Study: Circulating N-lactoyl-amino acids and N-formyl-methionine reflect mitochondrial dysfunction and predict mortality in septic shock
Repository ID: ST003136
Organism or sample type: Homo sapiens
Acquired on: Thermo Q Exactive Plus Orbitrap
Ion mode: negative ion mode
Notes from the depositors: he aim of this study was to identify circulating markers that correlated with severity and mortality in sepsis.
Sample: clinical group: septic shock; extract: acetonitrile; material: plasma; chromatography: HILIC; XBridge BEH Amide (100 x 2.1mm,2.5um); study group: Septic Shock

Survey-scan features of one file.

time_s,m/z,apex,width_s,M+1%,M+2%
181,73.030,5.5e5,39,4,-
181,147.066,2.2e5,30,-,-
181,372.105,8.0e4,8,-,-
181,190.994,5.9e4,11,-,-
181,320.066,5.9e4,12,-,-
181,301.018,4.8e4,15,-,-
183,200.033,1.1e5,15,-,-
183,366.093,5.4e4,7,-,-
184,110.036,2.8e5,17,-,-
184,263.054,7.9e4,9,-,-
184,203.033,7.5e4,9,-,-
185,213.002,2.4e5,10,-,-
185,127.001,1.7e5,28,-,-
185,233.114,1.5e5,10,-,-
185,181.073,1.1e5,11,-,-
185,373.078,8.0e4,10,-,-
185,273.023,5.3e4,9,-,-
186,157.013,3.2e5,5,-,-
186,275.997,1.4e5,8,-,-
186,245.029,1.2e5,5,-,-
186,389.095,1.0e5,10,-,-
186,343.028,9.7e4,10,-,-
186,395.060,9.0e4,7,-,-
186,109.041,8.9e4,48,-,-
186,213.997,6.9e4,6,-,-
186,183.986,6.4e4,10,-,-
186,281.028,6.2e4,7,-,-
186,392.060,5.8e4,10,-,-
186,398.045,5.7e4,6,-,-
186,361.039,5.5e4,8,-,-
187,141.092,8.2e5,11,8,-
187,405.029,7.7e5,11,14,5
187,91.030,3.0e5,29,-,-
187,159.103,2.4e5,18,-,-
187,124.002,2.4e5,26,-,-
187,192.990,2.3e5,9,-,-
187,135.012,1.5e5,12,-,-
187,217.034,1.3e5,5,-,-
187,186.056,1.0e5,10,-,-
187,435.039,9.9e4,6,-,-
187,807.523,8.8e4,7,52,-
187,421.003,8.5e4,8,-,-
187,344.208,8.1e4,10,-,-
187,194.987,7.8e4,9,-,-
187,179.047,7.5e4,27,-,-
187,153.067,7.4e4,14,-,-
187,284.187,4.9e4,7,-,-
189,117.019,3.9e5,7,-,-
189,248.978,2.6e5,5,-,-
189,135.066,2.4e5,8,-,-
189,186.978,1.5e5,5,-,-
189,156.967,1.3e5,5,-,-
189,236.010,1.3e5,7,-,-
189,250.976,8.2e4,6,-,-
189,135.025,6.7e4,6,-,-
189,240.197,5.3e4,7,-,-
189,262.620,4.8e4,14,-,-
190,435.089,9.2e5,6,19,-
190,71.014,4.7e5,19,-,-
190,195.087,2.1e5,8,-,-
190,174.978,2.1e5,6,-,-
190,239.009,2.1e5,8,-,-
190,278.989,1.6e5,5,-,-
190,202.072,1.6e5,12,-,-
190,303.083,1.2e5,8,-,-
190,119.947,8.8e4,8,-,-
190,241.006,7.4e4,6,-,-
191,96.970,8.6e5,5,-,-
191,197.808,3.9e5,15,-,-
191,129.014,2.1e5,13,-,-
191,199.805,2.0e5,14,-,-
191,465.100,1.5e5,7,-,-
191,128.970,1.1e5,15,-,-
191,378.122,8.4e4,6,-,-
191,320.163,7.3e4,5,-,-
191,390.250,6.1e4,7,-,-
192,136.028,2.7e5,9,-,-
192,92.026,2.6e5,14,-,-
192,391.033,2.2e5,8,-,-
192,425.121,1.7e5,7,-,-
192,187.134,1.3e5,10,-,-
192,356.140,1.2e5,5,-,-
192,306.058,1.1e5,8,-,-
192,304.896,1.0e5,8,-,-
192,449.062,7.7e4,9,-,-
192,482.919,7.6e4,6,-,-
192,134.074,6.7e4,7,-,-
192,271.088,6.5e4,5,-,-
192,189.587,6.0e4,8,-,-
192,153.869,5.9e4,5,-,-
192,118.970,5.6e4,12,-,-
193,147.030,1.0e6,13,-,-
193,208.986,8.5e5,14,9,39
193,245.139,5.8e5,12,12,-
193,290.919,4.7e5,7,-,-
193,250.949,4.6e5,8,-,-
193,226.012,4.1e5,12,-,-
193,252.946,3.5e5,7,-,-
193,112.047,3.3e5,9,-,-
193,135.895,3.1e5,18,-,-
